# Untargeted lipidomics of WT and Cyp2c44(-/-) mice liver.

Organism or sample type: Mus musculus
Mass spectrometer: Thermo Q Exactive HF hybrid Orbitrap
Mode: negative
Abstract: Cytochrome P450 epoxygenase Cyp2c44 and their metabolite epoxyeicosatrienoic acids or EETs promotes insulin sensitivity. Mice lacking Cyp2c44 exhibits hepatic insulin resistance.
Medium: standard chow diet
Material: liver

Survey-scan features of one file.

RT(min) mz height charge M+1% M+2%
6.48 343.1769 3.1e5 - - -
6.48 503.2504 3.0e5 - - -
6.48 399.1665 3.0e5 - - -
6.48 451.3434 3.0e5 - - -
6.48 443.1924 3.0e5 - - -
6.48 596.4612 2.9e5 - - -
6.48 435.2247 2.9e5 - - -
6.48 361.1877 2.8e5 - - -
6.48 345.1197 2.8e5 - - -
6.48 489.2346 2.8e5 - - -
6.48 613.4672 2.8e5 - - -
6.48 473.2403 2.8e5 - - -
6.48 449.2036 2.8e5 - - -
6.48 415.2343 2.7e5 - - -
6.48 473.2032 2.7e5 - - -
6.48 287.1506 2.6e5 - - -
6.48 407.1927 2.6e5 - - -
6.48 413.1823 2.6e5 - - -
6.48 421.2092 2.6e5 - - -
6.48 585.4736 2.5e5 - - -
6.48 355.1406 2.4e5 - - -
6.48 371.2082 2.4e5 - - -
6.48 755.5681 2.4e5 - - -
6.48 580.4663 2.4e5 - - -
6.48 367.2856 2.3e5 - - -
6.48 243.1604 2.2e5 - - -
6.48 519.2446 2.1e5 - - -
6.50 692.4152 1.2e6 1 36 -
6.50 459.2974 1.0e6 - - -
6.50 808.4782 9.6e5 1 41 -
6.50 487.3275 8.9e5 - - -
6.50 501.3075 8.5e5 - - -
6.50 368.2633 7.4e5 - - -
6.50 624.3888 7.3e5 - - -
6.50 377.2729 7.1e5 - - -
6.50 494.3252 6.9e5 - - -
6.50 918.4993 6.1e5 - - -
6.50 441.2862 5.6e5 - - -
6.50 389.1829 5.4e5 - - -
6.50 860.4923 4.9e5 - - -
